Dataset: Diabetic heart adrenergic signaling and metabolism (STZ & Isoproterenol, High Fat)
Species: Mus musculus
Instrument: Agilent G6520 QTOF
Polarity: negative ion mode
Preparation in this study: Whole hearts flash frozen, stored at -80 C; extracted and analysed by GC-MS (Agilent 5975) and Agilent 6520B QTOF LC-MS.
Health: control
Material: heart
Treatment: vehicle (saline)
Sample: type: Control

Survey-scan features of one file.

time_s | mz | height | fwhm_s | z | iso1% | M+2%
312 | 823.536 | 7.8e2 | 30 | - | - | -
313 | 994.564 | 1.3e3 | 58 | - | - | -
313 | 855.482 | 8.8e2 | 22 | - | - | -
314 | 1051.041 | 2.0e3 | 69 | - | - | -
314 | 899.477 | 1.2e3 | 53 | - | - | -
316 | 311.215 | 2.8e3 | 25 | - | - | -
316 | 737.517 | 1.6e3 | 74 | - | - | -
316 | 901.480 | 1.1e3 | 17 | - | - | -
316 | 833.610 | 8.3e2 | 20 | - | - | -
317 | 287.154 | 8.2e2 | 41 | - | - | -
318 | 245.972 | 9.5e2 | 28 | - | - | -
319 | 187.127 | 1.7e3 | 22 | - | - | -
319 | 822.532 | 1.7e3 | 42 | - | - | -
319 | 241.206 | 1.0e3 | 28 | - | - | -
320 | 473.170 | 1.8e3 | 57 | - | - | -
320 | 271.102 | 9.0e2 | 8 | - | - | -
320 | 762.561 | 8.4e2 | 13 | - | - | -
320 | 465.136 | 8.1e2 | 17 | - | - | -
321 | 300.084 | 7.8e2 | 20 | - | - | -
322 | 821.518 | 2.8e3 | 41 | - | - | -
322 | 993.560 | 2.2e3 | 56 | - | - | -
322 | 172.138 | 9.8e2 | 18 | - | - | -
323 | 759.498 | 1.6e3 | 43 | - | - | -
323 | 393.364 | 1.5e3 | 36 | - | - | -
323 | 185.113 | 1.2e3 | 16 | - | - | -
324 | 961.618 | 2.2e3 | 55 | - | - | -
324 | 343.106 | 1.4e3 | 7 | - | - | -
325 | 1088.650 | 1.1e3 | 49 | 1 | 70 | 31
325 | 271.098 | 1.1e3 | 15 | - | - | -
325 | 278.216 | 8.8e2 | 9 | - | - | -
326 | 900.476 | 1.9e3 | 64 | - | - | -
326 | 309.208 | 1.3e3 | 14 | - | - | -
326 | 149.042 | 9.8e2 | 15 | - | - | -
326 | 342.121 | 8.0e2 | 21 | - | - | -
327 | 898.471 | 2.2e3 | 62 | - | - | -
328 | 832.606 | 1.6e3 | 29 | - | - | -
328 | 1074.619 | 1.0e3 | 37 | - | - | -
329 | 305.044 | 2.4e3 | 46 | - | - | -
329 | 793.542 | 1.0e3 | 15 | - | - | -
329 | 211.128 | 8.6e2 | 7 | - | - | -
